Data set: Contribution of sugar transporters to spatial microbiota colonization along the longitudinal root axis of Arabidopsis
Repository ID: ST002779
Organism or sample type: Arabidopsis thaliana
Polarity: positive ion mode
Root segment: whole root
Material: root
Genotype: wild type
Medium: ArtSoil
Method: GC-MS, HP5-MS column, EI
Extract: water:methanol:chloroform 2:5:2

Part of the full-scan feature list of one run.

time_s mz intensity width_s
810 307.157 6.3e3 2
810 277.148 4.9e3 2
810 129.038 4.4e3 1
810 331.124 3.8e3 2
810 189.079 9.6e3 2
810 205.106 5.3e3 3
810 245.108 3.8e3 2
810 349.135 6.2e3 1
810 245.104 4.2e3 2
811 78.026 5.6e3 35
813 257.106 8.1e3 2
813 217.102 3.2e4 1
813 193.069 5.5e3 2
813 157.073 3.9e3 2
813 251.093 3.0e4 1
813 221.068 2.9e4 2
813 103.018 2.3e4 2
813 129.040 1.5e4 2
813 310.107 9.2e3 1
813 104.026 8.0e3 2
813 140.031 7.9e3 1
813 135.029 6.2e3 2
813 171.081 5.3e3 3
813 189.084 5.1e3 3
813 67.054 4.7e3 2
813 91.054 4.2e3 2
813 207.099 4.2e3 1
813 191.087 4.1e3 1
813 111.081 4.0e3 2
813 134.054 4.0e3 2
813 178.048 3.9e3 2
814 149.051 3.0e4 2
814 317.162 2.8e4 2
814 201.132 1.4e4 2
814 117.037 1.1e4 2
814 204.100 1.0e4 2
814 117.069 7.8e3 2
814 152.084 7.4e3 2
814 83.084 6.2e3 2
814 133.051 5.9e3 2
814 124.089 4.1e3 1
814 205.102 3.9e3 2
814 107.085 3.6e3 2
814 247.119 5.0e3 2
814 312.111 4.1e3 2
814 356.119 3.6e3 2
814 292.136 1.2e4 2
815 299.074 1.8e4 2
815 172.097 4.6e3 2
815 100.056 3.7e3 3
815 174.113 3.8e3 2
817 276.092 1.2e4 2
817 86.007 3.7e3 2
817 217.086 2.1e4 1
818 129.066 4.0e3 2
821 204.101 7.4e3 2
823 89.042 4.6e3 7
823 334.207 1.1e4 2
823 302.126 7.3e3 3
823 128.089 7.0e3 2
823 244.156 5.7e3 2
823 172.112 4.8e3 2
823 258.132 4.0e3 2
823 156.084 3.9e3 3
824 392.177 9.2e3 4
824 133.016 3.8e3 1
825 372.164 5.4e3 2
825 147.174 4.2e3 14
825 189.079 7.1e3 2
825 372.161 5.7e3 2
825 255.123 4.5e3 2
825 357.136 4.5e3 2
825 254.116 3.9e3 2
826 341.020 2.0e4 2
826 355.073 2.0e4 2
826 221.086 1.6e4 2
826 207.034 8.3e3 2
826 281.054 8.2e3 2
826 400.988 6.6e3 2
826 267.002 4.3e3 2
828 299.073 5.2e3 2
828 217.079 2.9e4 12
828 218.088 5.9e3 5
828 357.117 4.9e3 2
830 193.033 4.0e3 1
830 174.114 1.2e4 2
831 142.105 2.0e4 2
831 130.056 3.6e3 4
831 189.079 9.2e3 4
831 203.092 3.7e3 4
832 292.136 1.4e4 2
832 117.071 1.1e4 3
832 333.135 2.2e4 1
832 345.139 4.6e3 3
833 134.015 5.3e3 2
833 133.047 3.3e4 2
833 231.090 3.1e4 2
833 303.128 2.7e4 2
833 143.052 2.3e4 2
833 68.995 2.1e4 155
